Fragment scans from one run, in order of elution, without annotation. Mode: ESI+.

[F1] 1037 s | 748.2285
strong (>30%): 224.2361 226.2230 270.2151
medium (5-30%): 95.0680 98.0900 112.1500 126.1111 135.0891 140.1411 154.1391 168.1801 234.2090 252.1871
weak (<5%): 81.0720 84.0930 97.1171 109.0630 121.1440 149.0540 182.1960 191.2190 207.2000

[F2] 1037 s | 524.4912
strong (>30%): 105.0130 183.9500 506.5140
medium (5-30%): 86.9170 258.2560 447.4270
weak (<5%): 125.8310

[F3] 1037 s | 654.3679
strong (>30%): 582.2241 638.3740
medium (5-30%): 169.0831 184.0661 197.1371 259.2331 270.3170 295.1670 354.0760 447.8241 485.0970 525.2391 525.9020 526.2451 531.0530 531.4350 543.2720 581.2010 584.6791 595.4940 599.3080 637.4830

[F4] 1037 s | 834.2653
strong (>30%): 109.1220 149.1151 183.9240 225.1090 250.0280 252.3051 264.1260 299.0291 299.9810 355.1251 355.8060 356.2490 357.0880 651.5580
medium (5-30%): 97.1090 221.0070 239.2120 278.3281 301.0970 358.8311 359.3081 714.2360

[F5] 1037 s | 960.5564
strong (>30%): 104.0530 487.3411 546.3571
medium (5-30%): 133.0770 146.8401 183.9670 195.0100 245.2990 269.9661 278.1200 356.7501 371.1851 409.3040 465.0970 487.9471 518.1220 522.7281 538.8441 618.1900 638.4710 709.4700 862.3041

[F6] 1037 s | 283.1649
strong (>30%): 88.0790 142.0201
medium (5-30%): 54.9751 56.9800 69.0521 71.0630 83.0311 97.0891 121.1071 265.2530
weak (<5%): 67.0530 85.0581 93.0740 107.0390 109.1260 111.0980 125.1410 135.1411 139.1001 147.0741 149.1221 247.1820

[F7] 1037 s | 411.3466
strong (>30%): 57.0820 81.0820 95.0380 109.0750 355.2560 357.3250 375.4141
medium (5-30%): 68.9761 70.9340 85.0571 97.0280 107.1090 111.1530 113.0690 121.0831 123.0400 133.1390 135.1091 148.9711 326.9980 347.3411 393.2981

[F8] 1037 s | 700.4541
strong (>30%): 184.0790
medium (5-30%): 86.0780 185.0520 518.4561 642.4260
weak (<5%): 149.0480 167.0460 221.0271 225.0481 227.9461 239.1760 240.0070 241.0131 296.1591 297.1540 299.2231 300.1740 301.8871 395.2330 465.3371 517.1401 517.4800

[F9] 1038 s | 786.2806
strong (>30%): 224.2570 308.2940
medium (5-30%): 81.0820 95.1040 98.0760 109.0740 112.0950 126.0860 140.0950 154.0710 168.0380 184.0820 226.2290 234.1671 252.2091 270.1251 290.2090
weak (<5%): 97.1280 135.0830 182.1780 208.1560 264.1711

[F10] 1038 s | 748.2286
strong (>30%): 224.1770 225.2191 226.2260 227.2010 270.2260 271.2191
medium (5-30%): 95.0380 98.0660 112.1021 126.1160 127.1640 135.1720 140.0500 141.0820 154.1340 155.0860 168.1080 169.1270 234.1390 235.1380 252.1261 253.0930

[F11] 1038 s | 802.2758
strong (>30%): 280.3070 306.2961
medium (5-30%): 95.0810 263.2210 288.2440 324.2260
weak (<5%): 81.0130 97.0870 105.0980 107.1150 109.1230 121.1450 123.1440 149.1630 184.0600 189.1801 224.1141 245.2230 281.2560 310.2550 311.2100 784.2440

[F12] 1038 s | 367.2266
strong (>30%): 56.9901 197.0300 293.1640 349.2210 367.2281
medium (5-30%): 68.9931 81.0380 83.0000 95.0620 97.1180 237.0690 243.9651 255.1230 311.1230
weak (<5%): 58.9230 85.0540 109.0891 123.0250 149.0790 269.1350 321.2071 339.2240

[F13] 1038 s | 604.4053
strong (>30%): 185.0670 313.3030 441.3170 487.3280 546.4460
medium (5-30%): 110.9740 129.0180 203.1001 331.1790 441.7550 455.3181
weak (<5%): 71.0000 80.9260 82.9611 86.0791 95.1090 100.9980 132.9721 146.9751 239.2590 569.5251 586.3491

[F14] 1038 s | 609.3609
strong (>30%): 184.0720 463.3370
medium (5-30%): 105.1401 164.9680 184.9650 220.9871 225.0251 239.0200 282.0991 283.1390 299.1170 353.1620 441.3961 463.8850 477.1420 477.4650 485.3350 549.4250 551.3790 591.4630
weak (<5%): 87.0340 169.0630

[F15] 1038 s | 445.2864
strong (>30%): 203.0530 204.0990 359.0630 389.2600
medium (5-30%): 56.9781 71.0041 73.0150 91.0181 139.1720 140.0710 149.0231 166.9440 185.1060 186.2010 223.1960 225.0480 324.9490 333.1610 341.0920 342.9760
weak (<5%): 123.1031 184.1471

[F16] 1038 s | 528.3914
strong (>30%): 104.1011 184.0390
medium (5-30%): 86.0470 102.1420 105.0350 184.9940 186.0660 510.4110
weak (<5%): 87.0461 88.0590 88.9921 106.0161 125.0730 133.0710 187.0931 188.0790 258.1261 313.1080 328.1880 457.3640 475.2610 493.4940

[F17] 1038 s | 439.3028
strong (>30%): 439.2970
medium (5-30%): 95.1330 109.0920 379.3090
weak (<5%): 57.0530 67.0220 70.9930 81.0110 83.1001 97.1041 101.1101 111.1241 121.0920 123.1670 125.0280 132.9601 141.0810 149.0401 365.1920 383.1570 403.4220 421.2670

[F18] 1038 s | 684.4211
strong (>30%): 184.0810 355.0570 359.0540 429.1341 501.3650 625.3721
medium (5-30%): 73.0420 86.0600 91.0420 104.1021 119.0750 148.9060 166.9810 221.1481 225.0800 226.1131 239.0380 284.9470 299.0091 340.9191 419.0470 569.5660

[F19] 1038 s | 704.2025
strong (>30%): 184.0231 226.2121
medium (5-30%): 84.9980 95.0590 165.0860 183.1190 185.0150
weak (<5%): 66.9781 69.0260 81.0601 86.0790 97.0900 123.0990 142.0410 182.0640 186.0671 240.1830 355.0561 461.2180 521.4340 585.2920 645.2740

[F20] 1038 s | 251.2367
strong (>30%): 54.9720 56.9061 59.0151 59.9930 69.0320 83.0021 84.0721 96.0051 97.0011 112.1171 126.0690 196.1431 234.2030 235.2690
medium (5-30%): 80.9830 85.0471 95.0051 111.1430 122.0650 149.0880 149.9300 224.0450

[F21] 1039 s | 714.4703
strong (>30%): 184.0231
medium (5-30%): 185.0450
weak (<5%): 86.1130 104.1030 124.9680 465.4701 532.3141

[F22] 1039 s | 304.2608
strong (>30%): 68.9670 111.1220
medium (5-30%): 54.9490 56.9891 81.1150 83.0520 99.0580 113.0660 116.9881 121.1261 123.1430 133.1610 149.1420 159.1650 173.1391 174.9821 187.1590 198.9821 215.0400 268.1571 286.2800 287.2080

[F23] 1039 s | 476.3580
strong (>30%): 149.0540 167.0470 221.0240 225.0950 239.0311 295.1421 299.0060 313.3160 369.1020 381.3521
medium (5-30%): 91.0061 117.0561 185.0460 203.0910 226.9710 281.1000 339.2740 354.9830 364.1490 403.2260 420.2751 441.3330

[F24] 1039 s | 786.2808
strong (>30%): 308.2191 309.2780
medium (5-30%): 83.0040 95.1051 96.0160 97.9481 109.0720 110.1061 126.0820 154.1230 168.1750 184.0350 185.1260 208.1770 224.1721 225.1610 226.0500 227.1980 270.2080 271.3351 290.2660 291.2890

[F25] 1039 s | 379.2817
strong (>30%): 323.2380
medium (5-30%): 56.9590 69.0430 81.1040 83.0820 97.0710 105.0530 106.0640 109.0370 123.1671 202.1350 232.0710 250.0791 267.0421 301.2720 319.2291 361.3090
weak (<5%): 85.0161 111.0990 121.1130 125.1401 135.0261

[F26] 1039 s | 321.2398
strong (>30%): 321.2440
medium (5-30%): 57.0270 68.9900 81.1080 83.0540 95.0370 97.0350 98.9530 109.1161 111.0940 121.0820 123.1571 135.0570 149.0020 265.1320 303.2031
weak (<5%): 71.0841 119.1040 162.9960 166.9480 178.9131 237.1041

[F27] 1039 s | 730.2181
strong (>30%): 224.1951 270.2170
medium (5-30%): 69.0000 81.0810 95.0751 98.0310 109.0870 112.0490 121.0970 126.1530 135.1240 140.1110 154.1380 168.1080 184.0701 226.2041 234.1750 252.2031 547.3450
weak (<5%): 67.0060 149.0510 208.1350

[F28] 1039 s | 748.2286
strong (>30%): 184.0900
medium (5-30%): 140.0741 141.1040 224.1570 225.2560 226.2371 227.0871 270.1980 272.2531
weak (<5%): 86.0400 112.1270 126.0700 126.9780 168.0991 169.1331 235.1380 236.0981 254.0540 341.2331 389.0690 626.4651 732.1350

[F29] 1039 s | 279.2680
strong (>30%): 148.9921
medium (5-30%): 56.9650
weak (<5%): 54.9920 58.9030 67.0090 69.0670 71.0261 81.0741 83.0501 87.0580 95.0981 97.0130 106.9960 108.9870 121.1380 123.0520 135.1180 139.0251 219.0321 223.2371

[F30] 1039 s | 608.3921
strong (>30%): 184.0540 608.3960
medium (5-30%): 104.1380 239.1180
weak (<5%): 86.0290 102.1100 157.0190 221.1210 225.0300 239.9150 279.0260 300.0920 353.3300 358.6610 365.1400 401.2850 425.3080 434.4010 447.1551 506.2711 555.3221 562.3310

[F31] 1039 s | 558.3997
strong (>30%): 299.1681 411.3590
medium (5-30%): 85.0071 95.0251 113.1040 410.9550
weak (<5%): 71.0330 102.0890 104.0421 111.0411 123.1140 164.9371 187.0261 225.2101 299.6711 313.1171 350.0150 383.2990 411.9500 425.1840 499.2910 540.2600

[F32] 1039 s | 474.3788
strong (>30%): 215.1371 299.1891 439.3290
medium (5-30%): 81.0270 95.0900 102.1220 119.0530 141.0930 159.0341 197.0820 203.1430 313.3161 397.2090 418.2281 456.2900
weak (<5%): 56.9070 69.0151 97.0840 121.9980 123.0340 207.0710 260.0400

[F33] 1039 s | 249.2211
strong (>30%): 56.9881 80.9661 95.0410 107.0900 109.0260 118.1500 123.0300 133.0410 135.1360 137.1181 147.1270 149.0590 161.0270 193.1600 231.1140
medium (5-30%): 66.9970 68.9890 71.0430 93.0660 121.1310 175.1750 207.0480

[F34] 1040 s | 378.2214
strong (>30%): 105.1201 300.2380 322.1880
medium (5-30%): 196.0611 321.2000 336.1320
weak (<5%): 56.9311 71.0131 88.9330 123.0971 128.9361 135.0020 145.0240 179.0910 179.9971 194.1310 266.1680 273.9350 274.3400 332.1041 343.0511 360.1230

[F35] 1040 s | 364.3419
strong (>30%): 89.0711 151.0891
medium (5-30%): 56.9390 58.0141 69.0890 71.0180 83.0511 85.0151 95.1000 97.0700 107.0800 123.1130 133.0560 139.0410 140.0001 148.9910 149.9821 251.0550 251.8390 308.1680 346.3350
weak (<5%): 120.9890

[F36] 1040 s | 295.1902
strong (>30%): 225.0251
medium (5-30%): 56.9321 73.0900 91.0590 227.0260
weak (<5%): 68.9990 81.0550 83.0770 85.0320 95.0390 97.0640 109.0830 122.9930 133.0731 137.0630 175.0150 193.1260 221.1951 228.9910 238.9470 239.2720 277.1891

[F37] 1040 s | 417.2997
strong (>30%): 69.0240 71.0680 119.0390 120.1170 148.9711 343.2390 361.1620 399.3890
medium (5-30%): 57.0291 83.0391 85.0360 95.0551 111.0531 121.1270 135.1300 166.9430 203.1820 247.2091 305.1161 315.3160 339.2991 381.3960

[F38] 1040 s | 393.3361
strong (>30%): 337.1901
medium (5-30%): 56.9951 67.0921 69.0770 71.0330 81.0000 83.0240 93.0280 97.0841 107.0471 109.1030 121.0580 137.1151 141.1710 148.9371 149.9081 151.0590 175.0830 281.1190 357.3281 375.3411
weak (<5%): 111.0060

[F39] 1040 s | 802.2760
strong (>30%): 280.3020 281.2610 307.2820
medium (5-30%): 95.0350 264.2141 306.3030
weak (<5%): 70.9830 81.0020 83.1060 96.0910 97.0510 99.0571 107.0910 109.1150 121.0580 137.0150 263.1960 741.2081 785.3080

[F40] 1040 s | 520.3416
strong (>30%): 104.0950 184.0560 520.3480
medium (5-30%): 159.0760 160.0480 383.4141 502.3590
weak (<5%): 59.9071 125.0460 161.0311 258.0570 337.2680 381.3280 382.3200 443.1901 461.2450

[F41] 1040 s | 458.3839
strong (>30%): 127.1070 308.3120
medium (5-30%): 109.0431 174.0851 203.0981 325.2820
weak (<5%): 56.9331 71.0540 83.0280 89.0730 121.0481 139.1051 164.9840 181.0140 199.0060 209.0351 311.3140 315.0031 315.3530 367.2731 385.2211 402.2600

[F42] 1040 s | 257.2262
strong (>30%): 56.9851 69.0691 81.0200 95.1260 109.1280 133.0611 145.1200 147.0990 159.0811 173.0311 201.1300
medium (5-30%): 54.9231 83.0510 89.0310 102.0700 104.9930 108.0581 119.0920 131.0181 175.0940 187.0590 239.0710

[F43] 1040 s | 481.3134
strong (>30%): 104.0490 184.0430 341.3120 422.3781
medium (5-30%): 56.9401 89.0110 133.0681 177.0470 283.1641 447.4370 464.3081
weak (<5%): 70.9970 85.0520 97.0260 142.0460 169.0070 239.1920 299.2471 314.2551 366.2230 421.3240 429.3880

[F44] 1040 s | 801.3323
strong (>30%): 267.1971 310.3330
medium (5-30%): 184.0580 197.0870 201.1180 266.2971 323.3380 343.2101 401.2440
weak (<5%): 102.0860 110.9820 114.1080 123.0570 124.8320 225.9360 304.3210 305.3351 311.0391 431.1880 465.3900 575.5311 618.2600

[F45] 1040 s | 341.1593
strong (>30%): 72.9741 91.0751 95.0701 98.9980
medium (5-30%): 54.9450 57.0070 67.0371 69.0420 71.0661 81.0170 83.0930 85.0790 97.1001 109.1421 123.1390 135.1690 177.0960 284.3091 285.1770 323.2730 324.8330 325.1811

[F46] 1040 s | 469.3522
strong (>30%): 56.9470 75.0120 87.0500 101.1111 129.1020 131.0890
medium (5-30%): 70.9950 81.0061 83.0030 85.0340 88.0720 94.9670 97.0330 109.0530 123.0600 130.0730 132.0740 175.0011 187.2211 253.1510 417.1180 453.2461

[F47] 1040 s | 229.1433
strong (>30%): 100.1180 229.1470
medium (5-30%): 54.9651 56.9330 67.0000 68.9811 71.0130 81.1110 83.0860 85.0641 87.9880 95.0110 108.1480 109.0560 114.0561 115.0820 123.0590 145.1000 150.9361 173.0230
weak (<5%): 97.0871 105.0400

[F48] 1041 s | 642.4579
strong (>30%): 340.3670
medium (5-30%): 89.0750 123.0540 133.0450 283.2620
weak (<5%): 81.0300 95.1190 102.1271 111.0850 121.1271 177.0491 221.0231 299.3190 300.1740 327.1421 341.0941 343.0921 366.2960 422.2361 525.3571 624.4840 625.4290

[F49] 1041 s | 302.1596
strong (>30%): 99.1070
medium (5-30%): 54.9590 56.9230 71.0140 85.0601 102.1250 109.0970 123.0011 141.0780 162.9671 202.0941 213.1110 267.3201
weak (<5%): 61.8990 80.9970 83.9351 95.1310 105.1280 162.0560 242.8550 246.0490 284.3410

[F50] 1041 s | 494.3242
strong (>30%): 104.1111 184.0341 494.3311
medium (5-30%): 86.0410 353.3091 476.3340
weak (<5%): 70.9220 80.9680 84.9871 86.9701 122.9700 124.1271 175.0911 240.1400 258.1380 285.1800 335.2280 364.9911 434.3110 458.4720 459.4351 477.1461

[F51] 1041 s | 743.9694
strong (>30%): 412.7981 427.6660 429.0560 454.8501 469.8010 496.9680 511.2820 511.7550 538.9220 620.5480 621.0510
medium (5-30%): 163.2140 266.1520 284.2310 356.8330 384.7740 428.1930 496.4980 526.0570 538.5200 578.6830 701.8450

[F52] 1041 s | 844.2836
strong (>30%): 712.1710 768.3390 770.2950 784.3170 798.3560
medium (5-30%): 104.1231 184.1670 556.9410 585.0790 599.1880 614.1110 642.0250 682.5940 684.1561 696.5060 698.0560 710.3481 726.1580 756.0050 756.3190 796.4631 826.2050

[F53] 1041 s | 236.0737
strong (>30%): 56.9940 95.0860 140.9680 218.9951
medium (5-30%): 55.9311 57.9691 76.9310 104.0600 105.1310 179.1891 180.0780
weak (<5%): 58.9770 71.0700 101.1330 102.0670 107.1330 120.9891 124.1260 133.0211 159.0171 218.1791 220.0601

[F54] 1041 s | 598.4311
strong (>30%): 340.2680
medium (5-30%): 123.1060 283.2510
weak (<5%): 80.9700 89.0480 101.9970 111.0051 133.0430 159.0260 176.9071 183.9581 300.3580 312.2201 327.1971 341.1240 366.3870 422.3621 423.3850 451.3430 527.4951 527.8850 545.3130

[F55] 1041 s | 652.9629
strong (>30%): 384.8141 510.9130 525.9340 553.0370
medium (5-30%): 356.7520 362.6650 399.6610 400.9570 426.8290 427.3310 442.0520 442.7761 468.7430 469.1230 483.8430 484.2070 514.8960 529.4140 552.7040 584.9380 635.2190
weak (<5%): 385.2980

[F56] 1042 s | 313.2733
strong (>30%): 57.0340 91.0611 92.0490 149.0130
medium (5-30%): 54.9180 57.9890 71.0670 72.0101 81.0510 85.0421 95.1121 109.0560 149.9770 225.1561 226.0750
weak (<5%): 69.0090 83.9930 86.0690 96.0850 110.0510 254.2191 258.1090

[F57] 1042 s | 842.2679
strong (>30%): 249.1991 321.2410 670.1340 754.2140 824.2930
medium (5-30%): 179.1920 193.0310 207.0931 221.1310 364.3240 612.0060 613.2441 614.0730 625.9340 627.9310 628.2350 640.1580 656.0991 682.0690 684.1331 710.2340 768.1300

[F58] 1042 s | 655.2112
strong (>30%): 197.0480 485.1690 582.2490 638.3210
medium (5-30%): 485.7610 512.9650 526.1401 531.3650 554.9500 581.4100
weak (<5%): 109.0740 184.1450 447.7340 487.2361 488.5721 503.8891 527.8710 530.8710 543.2970 581.0120 599.4220 637.3810

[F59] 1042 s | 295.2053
strong (>30%): 225.1030
medium (5-30%): 56.9800 73.0211 91.0250 227.0350
weak (<5%): 69.0340 70.9430 81.0400 83.0340 85.0550 93.0720 95.0730 97.0441 109.0520 121.0530 123.0750 137.0270 165.0670 209.1540 228.8820 239.0070 277.2290

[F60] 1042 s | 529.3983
strong (>30%): 184.0520 529.4041
medium (5-30%): 511.4240
weak (<5%): 60.0150 86.1121 184.8210 258.0280 346.3680 452.3920

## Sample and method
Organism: Homo sapiens
MS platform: Orbitrap Eclipse
Study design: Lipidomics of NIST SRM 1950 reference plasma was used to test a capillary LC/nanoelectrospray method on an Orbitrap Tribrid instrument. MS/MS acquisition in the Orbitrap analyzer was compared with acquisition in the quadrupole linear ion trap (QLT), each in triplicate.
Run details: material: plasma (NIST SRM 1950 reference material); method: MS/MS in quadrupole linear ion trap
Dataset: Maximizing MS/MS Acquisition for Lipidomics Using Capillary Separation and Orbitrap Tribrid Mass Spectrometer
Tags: lipidomics, nanoLC, tribrid instrument
